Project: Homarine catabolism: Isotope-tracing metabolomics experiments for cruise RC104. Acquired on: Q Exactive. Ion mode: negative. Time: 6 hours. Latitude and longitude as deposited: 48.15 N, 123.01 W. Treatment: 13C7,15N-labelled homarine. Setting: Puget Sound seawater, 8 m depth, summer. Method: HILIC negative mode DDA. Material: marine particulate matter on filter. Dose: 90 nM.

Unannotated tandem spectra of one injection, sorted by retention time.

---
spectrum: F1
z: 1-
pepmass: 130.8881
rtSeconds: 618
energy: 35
Mz: [130.888, 131.035]
rel_int: [100, 1]

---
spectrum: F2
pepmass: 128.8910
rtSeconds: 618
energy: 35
Mz: [128.891]
rel_int: [100]

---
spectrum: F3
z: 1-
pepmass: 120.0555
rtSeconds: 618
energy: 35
Mz: [61.987, 65.013, 66.908, 72.882, 79.029, 92.024, 93.008, 105.032, 105.055, 109.028, 120.056]
rel_int: [7, 6, 2, 2, 4, 2, 2, 2, 2, 2, 100]

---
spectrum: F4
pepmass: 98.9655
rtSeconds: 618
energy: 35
Mz: [54.473, 69.705, 72.838, 72.900, 79.624, 96.024]
rel_int: [85, 89, 75, 83, 78, 100]

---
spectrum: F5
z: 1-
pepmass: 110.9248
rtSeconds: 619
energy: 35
Mz: [75.872, 78.113, 110.925]
rel_int: [1, 1, 100]

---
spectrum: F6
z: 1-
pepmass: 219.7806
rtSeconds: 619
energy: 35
Mz: [80.916, 123.110, 177.125, 191.209, 193.951, 210.969]
rel_int: [100, 56, 56, 60, 56, 56]

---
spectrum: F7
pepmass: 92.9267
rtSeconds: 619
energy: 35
Mz: [53.927, 61.064, 65.013, 65.997, 73.010, 92.927]
rel_int: [1, 1, 11, 4, 3, 100]

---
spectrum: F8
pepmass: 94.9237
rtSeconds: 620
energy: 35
Mz: [76.969, 94.924]
rel_int: [100, 7]

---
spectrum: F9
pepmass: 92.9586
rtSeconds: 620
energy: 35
Mz: [65.013, 65.039, 65.997, 66.017, 73.010, 84.039, 92.959]
rel_int: [27, 4, 11, 4, 10, 3, 100]

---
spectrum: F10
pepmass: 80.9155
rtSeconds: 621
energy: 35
Mz: [80.916, 80.964, 81.045]
rel_int: [100, 1, 1]

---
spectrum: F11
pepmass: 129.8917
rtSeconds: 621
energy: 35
Mz: [65.013, 129.892]
rel_int: [1, 100]

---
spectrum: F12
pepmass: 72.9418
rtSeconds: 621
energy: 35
Mz: [53.567, 53.905, 54.437, 55.507, 57.164, 63.553, 67.017, 72.942]
rel_int: [6, 5, 5, 6, 6, 5, 6, 100]

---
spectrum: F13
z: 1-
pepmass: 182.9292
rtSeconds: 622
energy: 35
Mz: [61.987, 78.918, 182.929]
rel_int: [100, 4, 48]

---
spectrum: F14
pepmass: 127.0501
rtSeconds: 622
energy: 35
Mz: [61.988, 81.045, 127.050]
rel_int: [2, 12, 100]

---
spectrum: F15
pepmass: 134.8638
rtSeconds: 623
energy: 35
Mz: [99.925, 134.864]
rel_int: [1, 100]

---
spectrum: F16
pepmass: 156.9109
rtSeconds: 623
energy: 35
Mz: [61.987, 93.053, 130.040, 156.911]
rel_int: [100, 8, 6, 39]

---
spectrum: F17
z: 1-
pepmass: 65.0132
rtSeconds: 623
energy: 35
Mz: [64.005, 65.013]
rel_int: [2, 100]

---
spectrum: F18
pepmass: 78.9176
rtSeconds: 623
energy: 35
Mz: [78.918]
rel_int: [100]

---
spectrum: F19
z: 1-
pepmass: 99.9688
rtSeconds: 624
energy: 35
Mz: [55.951, 58.029, 62.924, 66.997, 70.100, 80.975, 83.030]
rel_int: [25, 100, 23, 23, 27, 23, 24]

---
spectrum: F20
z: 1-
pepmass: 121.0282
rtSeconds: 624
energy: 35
Mz: [93.033, 94.028, 117.068, 121.028]
rel_int: [48, 19, 20, 100]

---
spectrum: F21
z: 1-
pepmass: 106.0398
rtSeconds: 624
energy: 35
Mz: [54.037, 59.995, 64.018, 65.013, 73.902, 79.029, 84.024, 106.040]
rel_int: [1, 2, 10, 17, 1, 1, 1, 100]

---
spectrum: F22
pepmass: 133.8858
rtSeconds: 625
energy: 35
Mz: [65.013, 65.997, 72.105, 78.882, 78.936, 91.029, 92.013, 92.024, 106.040, 107.024, 122.913, 126.832, 133.886]
rel_int: [2, 1, 1, 1, 1, 1, 1, 1, 1, 2, 1, 1, 100]

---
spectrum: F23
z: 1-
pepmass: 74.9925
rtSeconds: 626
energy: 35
Mz: [59.966, 72.992, 74.993]
rel_int: [1, 1, 100]

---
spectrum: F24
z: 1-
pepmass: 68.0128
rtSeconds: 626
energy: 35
Mz: [50.002, 54.488, 65.997, 68.013]
rel_int: [37, 2, 4, 100]

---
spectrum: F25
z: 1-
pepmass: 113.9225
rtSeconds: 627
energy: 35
Mz: [72.008, 79.009, 113.923]
rel_int: [4, 4, 100]

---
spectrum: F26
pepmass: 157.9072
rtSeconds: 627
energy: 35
Mz: [61.987, 157.907]
rel_int: [100, 70]

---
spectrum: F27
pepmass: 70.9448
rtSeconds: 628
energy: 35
Mz: [53.758, 54.019, 64.019, 67.518, 70.945]
rel_int: [5, 7, 6, 5, 100]

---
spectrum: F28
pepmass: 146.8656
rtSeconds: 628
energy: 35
Mz: [65.013, 82.040, 105.045, 133.067, 134.879, 146.866]
rel_int: [1, 1, 3, 1, 1, 100]

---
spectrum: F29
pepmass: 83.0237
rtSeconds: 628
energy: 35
Mz: [61.086, 66.958, 83.024]
rel_int: [1, 1, 100]

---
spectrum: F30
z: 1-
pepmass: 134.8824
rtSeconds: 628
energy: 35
Mz: [75.007, 99.925, 134.882]
rel_int: [1, 1, 100]
